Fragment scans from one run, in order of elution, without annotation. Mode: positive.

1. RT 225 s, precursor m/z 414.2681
"peak_mz","Int. (%)"
"414.2680","100"
"187.1023","56"
"330.1952","37"
"348.2075","25"
"105.0418","13"
"368.2597","12"
"188.1060","9"
"201.1185","8"
"412.2436","7"
"312.1840","6"
"200.1809","5"
"216.1563","4"
"246.1341","4"
"369.2655","3"

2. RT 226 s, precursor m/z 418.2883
"peak_mz","Int. (%)"
"418.2882","100"
"330.1950","11"
"348.2070","7"
"416.2731","3"
"152.0335","3"
"331.2002","3"
"349.2103","3"
"200.1810","2"
"216.1551","2"
"312.1853","2"
"188.1073","2"
"415.2720","1"
"246.1332","1"
"187.1030","1"

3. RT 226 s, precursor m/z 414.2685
"peak_mz","Int. (%)"
"412.2400","100"
"414.2677","91"
"187.1026","68"
"284.1510","60"
"105.0416","22"
"330.1963","16"
"285.1537","15"
"368.2593","12"
"266.1398","12"
"200.1813","11"
"188.1069","10"
"348.2070","9"
"228.1792","6"
"136.0369","5"

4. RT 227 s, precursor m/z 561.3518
"peak_mz","Int. (%)"
"561.3515","100"
"348.2067","26"
"349.2109","7"
"333.1563","6"
"559.3356","5"
"515.3442","3"
"330.1970","3"
"136.0353","2"
"558.3214","2"

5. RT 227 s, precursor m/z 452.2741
"peak_mz","Int. (%)"
"452.2737","100"
"105.0418","16"
"348.2073","2"
"106.0452","1"
"330.1949","1"

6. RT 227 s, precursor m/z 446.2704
"peak_mz","Int. (%)"
"136.0370","100"
"293.1979","15"
"187.1022","13"
"446.2688","8"
"137.0387","7"
"155.0844","7"
"151.0884","5"
"105.0417","5"

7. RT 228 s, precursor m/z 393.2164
"peak_mz","Int. (%)"
"393.2163","100"
"391.2366","43"
"329.1974","25"
"391.2015","24"
"375.2048","24"
"105.0420","12"
"331.2107","10"
"136.0370","8"
"333.2284","7"
"390.2568","6"
"330.2018","5"
"376.2006","5"
"225.0921","5"
"133.0732","4"

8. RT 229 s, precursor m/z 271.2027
"peak_mz","Int. (%)"
"271.2024","100"
"105.0419","52"
"201.1194","16"
"167.1321","9"
"97.0469","5"
"106.0457","4"
"103.0260","4"
"124.0728","3"
"110.0560","2"

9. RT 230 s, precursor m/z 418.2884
"peak_mz","Int. (%)"
"418.2885","100"
"348.2072","11"
"330.1960","7"
"349.2112","3"
"331.1998","2"
"302.1997","1"
"312.1848","1"
"416.2718","1"
"188.1229","1"
"216.1570","1"
"350.2182","1"

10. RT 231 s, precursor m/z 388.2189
"peak_mz","Int. (%)"
"388.2190","100"
"105.0420","46"
"284.1516","7"
"106.0457","4"
"370.2301","4"
"103.0265","3"
"212.1465","2"

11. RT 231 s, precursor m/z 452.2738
"peak_mz","Int. (%)"
"452.2742","100"
"105.0415","48"
"136.0371","13"
"153.1158","6"
"137.0396","6"
"237.0945","5"
"278.2103","4"
"262.1649","4"
"106.0458","4"
"450.2617","4"
"348.2053","4"
"137.0211","3"
"296.2158","3"
"330.1953","3"

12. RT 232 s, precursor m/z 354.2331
"peak_mz","Int. (%)"
"354.2326","100"
"284.1509","39"
"266.1396","15"
"202.1248","9"
"285.1538","7"
"238.1428","6"
"168.0585","6"
"267.1426","3"
"151.0885","2"

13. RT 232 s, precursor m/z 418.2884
"peak_mz","Int. (%)"
"418.2883","100"
"152.0333","88"
"348.2062","12"
"330.1955","10"
"416.2692","6"
"332.2099","5"
"130.0976","5"
"136.0370","4"
"153.0341","4"
"350.2216","4"

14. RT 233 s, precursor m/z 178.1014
"peak_mz","Int. (%)"
"178.1018","100"
"122.0344","99"
"80.0186","53"
"79.0094","25"
"108.0168","15"
"121.0272","11"
"93.0275","10"
"135.0439","8"
"118.8930","7"
"134.0379","7"
"120.0533","6"
"136.9070","6"
"123.0379","6"
"91.0230","4"

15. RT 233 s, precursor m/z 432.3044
"peak_mz","Int. (%)"
"432.3038","100"
"234.1685","37"
"105.0419","30"
"216.1566","17"
"192.0820","12"
"276.1821","9"
"235.1724","7"
"262.1654","7"
"374.2597","4"
"217.1593","3"
"414.2912","3"
"106.0461","2"
"430.2866","2"
"277.1855","2"

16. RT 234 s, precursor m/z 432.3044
"peak_mz","Int. (%)"
"432.3041","100"
"105.0419","53"
"234.1687","48"
"216.1568","25"
"192.0821","18"
"276.1820","11"
"262.1649","9"
"235.1718","8"
"374.2593","5"
"106.0453","4"
"217.1599","4"
"414.2935","4"
"430.2897","3"
"132.0554","3"

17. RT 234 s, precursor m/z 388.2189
"peak_mz","Int. (%)"
"388.2189","100"
"105.0420","52"
"212.1469","30"
"174.1276","25"
"156.1156","22"
"258.1537","19"
"386.2475","19"
"136.0383","11"
"168.1163","10"
"259.1579","8"
"106.0460","7"
"290.1988","7"
"202.0889","6"
"199.1310","5"

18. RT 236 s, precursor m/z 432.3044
"peak_mz","Int. (%)"
"432.3043","100"
"430.2888","64"
"105.0416","12"
"262.1644","7"
"234.1688","7"
"344.2116","6"
"342.1978","4"
"136.0376","4"
"412.3345","4"
"360.2073","3"
"362.2248","3"

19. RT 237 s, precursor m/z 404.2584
"peak_mz","Int. (%)"
"136.0370","100"
"137.0215","17"
"404.2581","14"

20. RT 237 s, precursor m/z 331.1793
"peak_mz","Int. (%)"
"203.0876","100"
"331.1788","26"
"171.0587","17"
"215.0884","14"
"204.0911","12"
"145.0409","9"
"229.1050","8"
"227.1260","7"
"188.0628","7"
"157.0421","6"
"267.1592","6"
"161.0735","6"
"159.0573","5"
"313.1674","5"

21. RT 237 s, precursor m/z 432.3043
"peak_mz","Int. (%)"
"432.3043","100"
"262.1657","27"
"430.2888","24"
"348.2071","19"
"105.0419","15"
"234.1684","7"
"330.1961","5"
"349.2097","5"
"263.1685","5"
"136.0371","4"
"414.2933","2"
"244.1520","2"
"342.1946","1"
"331.2003","1"

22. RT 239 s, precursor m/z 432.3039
"peak_mz","Int. (%)"
"432.3039","100"
"348.2070","11"
"136.0374","9"
"430.2873","8"
"262.1644","5"
"105.0417","5"
"344.2104","4"
"330.1949","4"
"362.2239","3"
"349.2092","2"
"137.0394","2"
"218.1383","1"
"152.0349","1"
"274.1131","1"

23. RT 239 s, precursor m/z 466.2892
"peak_mz","Int. (%)"
"466.2894","100"
"464.2747","95"
"105.0419","27"
"229.1264","7"
"262.1643","7"
"446.3208","4"

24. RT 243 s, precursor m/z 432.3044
"peak_mz","Int. (%)"
"432.3040","100"
"430.2889","81"
"200.1812","78"
"136.0368","33"
"156.0538","23"
"110.0442","17"
"201.1844","9"
"360.2083","9"
"344.2120","8"
"130.0973","7"
"416.2836","6"
"362.2214","5"
"137.0387","5"
"182.1697","5"

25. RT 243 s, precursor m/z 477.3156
"peak_mz","Int. (%)"
"251.1092","100"
"477.3134","55"
"136.0373","20"
"475.3084","17"
"105.0414","12"
"107.0578","10"
"252.1105","10"
"191.0844","8"
"457.2943","8"
"290.1960","8"
"175.0914","8"
"145.0780","8"
"133.0756","7"
"93.0403","7"

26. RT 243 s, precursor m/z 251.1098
"peak_mz","Int. (%)"
"167.1325","100"
"97.0474","55"
"181.1490","26"
"145.0749","21"
"189.0695","15"
"142.0549","14"
"105.0424","14"
"131.0618","13"
"161.0719","11"
"79.0227","11"
"123.0538","11"
"86.0662","10"
"98.9456","10"
"157.0464","10"

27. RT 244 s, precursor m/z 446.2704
"peak_mz","Int. (%)"
"136.0370","100"
"152.0333","37"
"444.3051","35"
"446.2720","20"
"137.0211","14"
"360.2065","9"
"137.0369","8"
"105.0432","6"
"342.1952","5"

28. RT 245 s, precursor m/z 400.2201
"peak_mz","Int. (%)"
"200.1816","100"
"400.2191","96"
"136.0371","51"
"105.0419","48"
"228.1792","17"
"201.1856","12"
"130.0965","8"
"296.1493","7"
"106.0455","6"
"182.1716","5"
"167.0833","4"
"380.3049","4"

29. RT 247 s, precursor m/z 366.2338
"peak_mz","Int. (%)"
"366.2336","100"
"296.1514","37"
"280.1563","19"
"297.1556","9"
"298.1672","9"
"278.1408","6"
"194.0753","6"
"281.1606","4"
"168.0598","4"
"264.1605","3"
"265.1666","3"
"195.0849","2"
"250.1453","2"
"169.0652","2"

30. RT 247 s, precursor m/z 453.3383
"peak_mz","Int. (%)"
"435.3272","100"
"175.0977","32"
"453.3365","30"
"158.0696","29"
"436.3305","27"
"116.0435","19"
"376.2766","15"
"418.2996","10"
"112.0601","7"
"115.0592","6"
"149.1084","6"
"107.0582","5"
"437.3322","5"
"93.0405","4"

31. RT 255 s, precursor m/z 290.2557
"peak_mz","Int. (%)"
"242.2315","100"
"290.2554","47"
"88.0460","20"
"243.2362","13"
"118.0592","12"
"272.2434","4"

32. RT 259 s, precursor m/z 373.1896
"peak_mz","Int. (%)"
"216.1413","100"
"217.1444","14"
"373.1907","8"
"371.2089","6"
"184.1141","5"
"290.1998","4"
"185.1172","4"
"95.0566","4"
"135.0900","4"

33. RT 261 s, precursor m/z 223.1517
"peak_mz","Int. (%)"
"93.0399","100"
"107.0574","90"
"79.0229","64"
"91.0250","48"
"121.0745","42"
"163.1266","35"
"105.0423","34"
"135.0549","33"
"81.0388","23"
"105.0174","23"
"149.0724","22"
"121.0393","17"
"77.0075","17"
"67.0208","15"

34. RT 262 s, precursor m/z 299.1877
"peak_mz","Int. (%)"
"145.0772","100"
"299.1879","34"
"146.0809","10"
"197.1133","8"
"284.1643","8"
"131.0596","6"
"169.0800","6"
"147.0924","5"

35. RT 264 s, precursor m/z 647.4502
"peak_mz","Int. (%)"
"335.2087","100"
"333.1932","25"
"336.2121","20"
"334.1949","7"

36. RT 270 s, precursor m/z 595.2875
"peak_mz","Int. (%)"
"335.2475","100"
"336.2509","28"
"154.9874","18"
"261.2070","11"
"173.0004","8"
"98.9553","8"
"261.0232","8"
"121.0749","7"
"135.0914","7"
"136.0373","6"
"335.0635","6"
"95.0560","6"
"119.0593","6"
"107.0586","5"

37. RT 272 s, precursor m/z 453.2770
"peak_mz","Int. (%)"
"453.2763","100"
"451.2625","27"
"86.0667","8"
"140.0441","7"
"279.2186","7"
"88.0833","7"
"95.0581","6"
"183.0950","6"
"136.0361","6"
"105.0424","6"
"81.0384","5"
"135.0911","5"
"185.1110","5"
"149.1087","4"

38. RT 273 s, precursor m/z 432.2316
"peak_mz","Int. (%)"
"119.0590","100"
"135.0555","69"
"107.0579","26"
"136.0370","14"
"120.0624","11"
"136.0589","7"
"129.0294","6"
"111.0165","5"
"91.0245","5"

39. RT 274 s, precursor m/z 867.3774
"peak_mz","Int. (%)"
"453.1617","100"
"454.1651","28"
"455.1631","11"

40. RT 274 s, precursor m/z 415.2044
"peak_mz","Int. (%)"
"119.0590","100"
"135.0557","13"
"120.0624","12"
"107.0578","9"

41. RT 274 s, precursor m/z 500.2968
"peak_mz","Int. (%)"
"86.0664","100"
"119.0589","54"
"88.0819","26"
"135.0555","20"
"236.1309","13"
"498.3721","10"
"107.0578","7"
"87.0708","5"

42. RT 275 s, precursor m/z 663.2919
"peak_mz","Int. (%)"
"337.2628","100"
"338.2666","27"
"154.9872","22"
"229.0295","7"
"335.2085","7"
"351.1787","6"
"369.1850","5"
"98.9557","4"
"211.0183","4"
"247.0421","4"
"234.9610","4"

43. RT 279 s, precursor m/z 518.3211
"peak_mz","Int. (%)"
"184.0529","100"
"104.0789","24"
"518.3203","16"
"185.0560","7"
"124.9741","6"
"86.0664","5"
"500.3089","4"

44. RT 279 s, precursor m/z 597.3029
"peak_mz","Int. (%)"
"337.2632","100"
"338.2665","26"
"154.9874","16"
"263.2221","7"
"98.9554","5"
"261.0222","5"
"95.0566","4"

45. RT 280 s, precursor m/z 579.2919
"peak_mz","Int. (%)"
"154.9873","100"
"337.2635","37"
"263.2225","24"
"98.9555","18"
"317.0520","9"
"95.0563","9"
"338.2662","9"
"109.0735","8"
"245.2111","8"
"123.0906","5"
"81.0396","5"
"264.2247","5"
"149.1082","5"
"135.0917","5"

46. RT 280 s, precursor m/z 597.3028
"peak_mz","Int. (%)"
"337.2631","100"
"338.2668","26"
"154.9872","16"
"263.2220","7"
"98.9556","7"
"95.0565","5"
"261.0225","5"
"109.0734","4"
"81.0392","4"
"173.0000","4"
"335.0630","4"

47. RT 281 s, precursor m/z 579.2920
"peak_mz","Int. (%)"
"154.9871","100"
"291.1798","66"
"337.2612","46"
"335.2077","26"
"338.2665","25"
"313.1660","17"
"292.1813","17"
"146.0587","16"
"263.2223","15"
"368.3099","14"
"98.9561","13"
"577.3303","13"
"163.1275","12"
"135.0903","12"

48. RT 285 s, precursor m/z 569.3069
"peak_mz","Int. (%)"
"337.2632","100"
"338.2664","25"
"154.9875","17"
"98.9557","12"
"263.2226","11"
"172.9996","10"
"95.0562","7"
"81.0391","5"
"109.0735","5"
"245.2105","4"

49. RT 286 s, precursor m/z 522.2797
"peak_mz","Int. (%)"
"337.2627","100"
"338.2665","29"
"172.9999","20"
"154.9871","16"
"350.2593","15"
"263.2220","11"
"88.0096","10"
"98.9553","9"
"184.0526","9"
"106.0212","8"
"95.0570","7"
"81.0391","5"
"245.2102","5"
"109.0741","5"

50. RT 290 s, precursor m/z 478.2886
"peak_mz","Int. (%)"
"337.2632","100"
"338.2663","25"
"306.2671","21"
"95.0563","7"
"307.2703","5"
"81.0392","5"
"109.0737","5"
"154.9875","4"
"263.2213","4"

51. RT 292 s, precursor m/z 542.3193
"peak_mz","Int. (%)"
"483.2442","100"
"104.0790","34"
"484.2478","28"
"146.9583","22"
"542.3196","13"
"337.2636","12"
"86.0663","5"
"485.2507","5"

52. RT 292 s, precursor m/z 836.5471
"peak_mz","Int. (%)"
"520.3370","100"
"542.3186","59"
"483.2438","44"
"184.0530","30"
"518.3421","29"
"104.0788","28"
"519.3466","27"
"521.3409","27"
"543.3209","15"
"431.2713","11"
"484.2499","10"
"432.2738","7"
"337.2634","7"
"502.3242","6"

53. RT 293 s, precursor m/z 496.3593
"peak_mz","Int. (%)"
"236.1328","100"
"496.3592","74"
"478.3480","16"
"237.1362","12"
"144.0780","5"
"479.3514","5"

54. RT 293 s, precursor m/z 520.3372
"peak_mz","Int. (%)"
"184.0530","100"
"431.2703","84"
"104.0789","25"
"432.2738","21"
"520.3375","15"
"518.3421","15"
"415.2750","14"
"124.9742","6"
"185.0566","6"
"86.0664","5"
"337.2628","5"

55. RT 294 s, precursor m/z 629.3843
"peak_mz","Int. (%)"
"315.1833","100"
"627.3348","38"
"187.0917","28"
"316.1870","26"
"317.1981","21"
"313.1649","10"
"465.2767","6"
"269.1776","5"

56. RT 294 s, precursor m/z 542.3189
"peak_mz","Int. (%)"
"483.2411","100"
"313.2625","77"
"337.2634","31"
"484.2491","27"
"132.0775","27"
"542.3176","22"
"146.9580","20"
"291.1789","18"
"206.0009","17"
"154.9880","14"
"447.1756","13"
"104.0777","11"
"95.0572","10"
"86.0664","10"

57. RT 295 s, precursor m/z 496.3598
"peak_mz","Int. (%)"
"236.1332","100"
"496.3595","64"
"478.3471","15"
"237.1357","12"
"144.0777","5"
"479.3527","4"

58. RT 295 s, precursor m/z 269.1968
"peak_mz","Int. (%)"
"155.0835","100"
"141.1029","35"
"81.0391","14"
"223.1880","10"
"95.0566","9"
"123.0907","9"
"156.0870","8"
"121.0750","7"
"93.0408","5"
"113.0329","5"

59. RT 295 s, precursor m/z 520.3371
"peak_mz","Int. (%)"
"184.0527","100"
"104.0790","19"
"431.2698","19"
"520.3370","15"
"124.9743","7"
"337.2627","6"
"185.0555","6"
"86.0664","5"

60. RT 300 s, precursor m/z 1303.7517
"peak_mz","Int. (%)"
"337.2634","100"
"263.2223","75"
"417.2329","73"
"154.9875","39"
"338.2668","22"
"245.2105","20"
"418.2365","16"
"264.2258","13"
"172.9997","11"
"435.2439","6"

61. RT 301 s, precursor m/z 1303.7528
"peak_mz","Int. (%)"
"337.2634","100"
"417.2330","74"
"263.2223","74"
"154.9873","40"
"338.2668","22"
"245.2106","19"
"418.2363","17"
"264.2258","14"
"172.9998","12"
"435.2451","6"
"457.2267","5"

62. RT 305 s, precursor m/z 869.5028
"peak_mz","Int. (%)"
"457.2269","100"
"337.2635","88"
"263.2223","49"
"154.9874","40"
"338.2673","23"
"458.2307","23"
"245.2103","17"
"435.2654","15"
"417.2331","13"
"264.2256","12"
"172.9994","10"
"98.9557","5"

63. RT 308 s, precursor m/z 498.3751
"peak_mz","Int. (%)"
"236.1327","100"
"498.3748","73"
"480.3640","14"
"237.1363","13"
"144.0780","5"
"481.3673","5"

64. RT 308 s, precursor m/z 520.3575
"peak_mz","Int. (%)"
"433.2863","100"
"184.0530","56"
"434.2906","29"
"520.3555","19"
"417.2897","15"
"104.0788","14"
"435.2912","5"
"418.2935","4"

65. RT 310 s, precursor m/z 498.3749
"peak_mz","Int. (%)"
"236.1325","100"
"498.3741","80"
"480.3646","14"
"237.1360","13"
"495.2677","7"
"481.3654","6"
"144.0775","5"

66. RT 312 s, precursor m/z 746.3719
"peak_mz","Int. (%)"
"421.2257","100"
"422.2278","19"
"409.2859","10"
"457.2276","10"
"321.1304","8"
"263.2218","7"
"165.0544","6"
"194.9919","6"
"449.2810","6"
"349.2280","5"
"419.2314","5"
"417.2560","5"
"315.0506","5"
"317.1971","5"

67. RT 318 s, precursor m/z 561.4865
"peak_mz","Int. (%)"
"184.0517","100"
"260.0399","47"
"520.3027","34"
"86.0648","15"
"351.2434","13"
"521.3060","13"
"302.0521","12"
"135.0929","11"
"105.0427","11"
"123.0297","10"
"314.0913","8"
"261.0420","8"
"124.0157","8"
"81.0400","7"

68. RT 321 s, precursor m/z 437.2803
"peak_mz","Int. (%)"
"339.2783","100"
"437.2807","93"
"154.9873","82"
"98.9553","42"
"340.2823","22"
"265.2378","16"
"135.0920","14"
"121.0748","13"
"95.0563","12"
"172.9985","10"
"247.2258","9"
"337.1937","8"
"149.1086","8"
"109.0742","7"

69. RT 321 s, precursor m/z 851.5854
"peak_mz","Int. (%)"
"437.2811","100"
"339.2789","33"
"438.2846","27"
"154.9874","26"
"265.2379","17"
"419.2484","16"
"340.2825","8"
"263.2218","5"
"439.2877","4"

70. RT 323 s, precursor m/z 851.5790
"peak_mz","Int. (%)"
"339.2791","100"
"437.2809","86"
"154.9874","75"
"265.2391","44"
"419.2462","43"
"340.2820","27"
"438.2834","26"
"263.2222","20"
"808.4955","18"
"172.9995","12"
"420.2526","12"
"809.5042","11"
"247.2268","10"
"266.2399","10"

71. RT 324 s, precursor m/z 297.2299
"peak_mz","Int. (%)"
"183.1172","100"
"95.0564","33"
"169.1370","27"
"81.0382","17"
"109.0743","16"
"93.0410","12"
"251.2209","11"
"184.1211","9"
"121.0750","9"
"107.0580","7"
"135.0919","7"
"67.0221","7"
"79.0232","6"
"113.0323","6"

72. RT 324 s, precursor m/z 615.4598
"peak_mz","Int. (%)"
"319.2130","100"
"320.2175","17"
"86.0671","7"
"88.0823","5"
"109.0736","5"
"317.2006","5"
"612.3558","4"

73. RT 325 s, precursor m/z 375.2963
"peak_mz","Int. (%)"
"375.2950","100"
"250.1556","69"
"249.1477","63"
"235.1313","53"
"251.1630","48"
"157.0784","32"
"209.1143","32"
"223.1303","27"
"195.0974","20"
"208.1051","15"
"236.1355","15"
"211.1300","13"
"234.1237","13"
"221.1148","12"

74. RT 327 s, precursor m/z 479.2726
"peak_mz","Int. (%)"
"479.2728","100"
"477.2553","51"
"463.2148","8"
"139.0150","6"
"461.2575","5"
"109.0723","5"
"477.3160","4"
"121.0745","4"
"158.9820","3"
"461.2017","3"
"95.0571","3"
"202.0871","3"
"105.0440","3"
"417.2381","3"

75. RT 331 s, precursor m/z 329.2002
"peak_mz","Int. (%)"
"187.0910","100"
"213.1092","26"
"188.0955","18"
"171.0591","18"
"271.1907","15"
"199.0928","14"
"227.1268","11"
"149.0729","8"
"269.1753","8"
"172.0639","6"
"145.0407","5"
"109.0738","5"
"159.0948","5"
"157.0415","5"

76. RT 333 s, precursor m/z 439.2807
"peak_mz","Int. (%)"
"139.0144","100"
"265.2368","26"
"181.0281","19"
"424.2972","14"
"203.1608","13"
"95.0555","12"
"154.9872","11"
"121.0749","11"
"109.0732","11"
"107.0571","10"
"186.0562","10"
"339.2795","10"
"161.1112","8"
"147.0932","8"

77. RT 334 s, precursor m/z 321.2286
"peak_mz","Int. (%)"
"321.2260","100"
"95.0572","13"
"191.1612","10"
"119.0620","9"
"93.0420","9"
"109.0732","7"
"81.0389","6"
"123.0161","6"
"81.0037","5"
"319.2133","5"
"149.1086","5"

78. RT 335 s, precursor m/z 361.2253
"peak_mz","Int. (%)"
"301.2010","100"
"95.0568","30"
"81.0392","24"
"109.0729","17"
"149.1101","12"
"135.0935","12"
"82.9807","11"
"107.0571","10"
"361.2283","10"
"67.0206","10"
"302.2034","9"
"93.0403","9"
"159.0946","8"
"145.0755","8"

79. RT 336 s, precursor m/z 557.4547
"peak_mz","Int. (%)"
"557.4545","100"
"175.1280","12"
"317.2346","9"
"161.1101","8"
"119.0592","8"
"95.0556","8"
"401.3327","8"
"539.4410","7"
"133.0755","7"
"375.3174","7"
"135.0905","7"
"279.2180","7"
"131.0583","6"
"109.0731","6"

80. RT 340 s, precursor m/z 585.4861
"peak_mz","Int. (%)"
"585.4860","100"
"95.0556","24"
"553.4662","23"
"119.0592","23"
"135.0910","23"
"81.0395","20"
"105.0419","17"
"145.0766","15"
"121.0737","14"
"159.0940","14"
"539.3419","13"
"86.0668","13"
"175.1247","12"
"107.0583","12"

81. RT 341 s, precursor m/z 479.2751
"peak_mz","Int. (%)"
"477.2569","100"
"479.2717","52"

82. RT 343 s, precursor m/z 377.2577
"peak_mz","Int. (%)"
"377.2568","100"
"375.2944","62"
"249.1476","47"
"250.1544","46"
"251.1628","31"
"235.1320","28"
"157.0798","23"
"209.1133","22"
"223.1308","19"
"195.0972","14"
"211.1286","14"
"149.1088","13"
"221.1140","11"
"135.0935","10"

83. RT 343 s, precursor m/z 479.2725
"peak_mz","Int. (%)"
"479.2706","100"
"477.2567","51"
"417.2537","9"
"105.0433","6"
"299.2199","6"
"435.2449","4"
"158.9826","3"
"122.0708","3"
"124.0129","3"
"86.0656","3"
"220.1026","3"
"476.2453","3"
"371.2126","2"
"418.2588","2"

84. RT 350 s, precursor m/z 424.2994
"peak_mz","Int. (%)"
"121.0749","100"
"107.0582","98"
"95.0560","74"
"149.1091","66"
"109.0730","66"
"123.0901","63"
"135.0922","57"
"156.9875","53"
"105.0424","47"
"81.0398","46"
"267.1615","42"
"93.0411","39"
"191.0849","33"
"161.1110","30"

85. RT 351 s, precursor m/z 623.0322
"peak_mz","Int. (%)"
"623.0317","100"
"540.0027","87"
"558.0148","30"
"477.9847","29"
"475.9903","20"
"393.9624","18"
"455.9821","18"
"413.9673","12"
"415.9648","11"
"331.9467","10"
"364.1776","9"
"541.0095","6"
"351.9484","6"
"478.9811","5"

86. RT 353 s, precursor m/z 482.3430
"peak_mz","Int. (%)"
"202.0882","100"
"184.0765","15"
"203.0922","12"
"220.1004","11"
"142.0625","10"
"124.0502","5"
"116.0072","4"

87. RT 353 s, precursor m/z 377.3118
"peak_mz","Int. (%)"
"157.0783","100"
"377.3107","59"
"159.0940","59"
"158.0820","15"
"171.0953","11"
"149.1093","10"
"160.0977","9"
"251.1637","8"
"197.1133","7"
"253.1795","7"
"121.0744","7"
"93.0407","6"
"142.0529","6"
"252.1705","6"

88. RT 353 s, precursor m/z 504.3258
"peak_mz","Int. (%)"
"504.3251","100"
"224.0727","15"
"237.2057","6"
"86.0667","6"
"121.0743","4"
"219.1928","3"
"149.1078","3"
"81.0396","3"
"135.0933","3"
"163.1285","3"
"111.0900","3"
"501.3685","2"
"202.0844","2"
"109.0734","2"

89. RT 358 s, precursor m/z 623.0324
"peak_mz","Int. (%)"
"623.0308","100"
"540.0032","88"
"477.9850","32"
"558.0148","30"
"475.9902","18"
"455.9828","16"
"393.9627","15"
"541.0082","11"
"413.9686","10"
"415.9643","9"
"331.9461","8"
"351.9500","6"
"457.9757","6"
"139.0159","6"

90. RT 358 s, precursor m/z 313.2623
"peak_mz","Int. (%)"
"183.1178","100"
"169.1364","48"
"95.0555","33"
"81.0395","18"
"109.0738","15"
"184.1209","13"
"121.0743","11"
"71.0535","11"
"251.2209","10"
"135.0924","10"
"113.0312","10"
"141.1038","9"
"105.0410","7"
"170.1417","6"

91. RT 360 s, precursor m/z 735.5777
"peak_mz","Int. (%)"
"379.2730","100"
"380.2762","27"
"452.3159","11"
"377.2937","9"
"451.3124","9"
"377.2563","5"

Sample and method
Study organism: Several mushrooms species
Mass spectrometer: impact HD
Setting: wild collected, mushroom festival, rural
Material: mushroom fruiting body tissue
Extract: methanol
Project: Mount Pisgah Mushrooms 2019 Samples
Tags: Mushrooms, Mount Pisgah
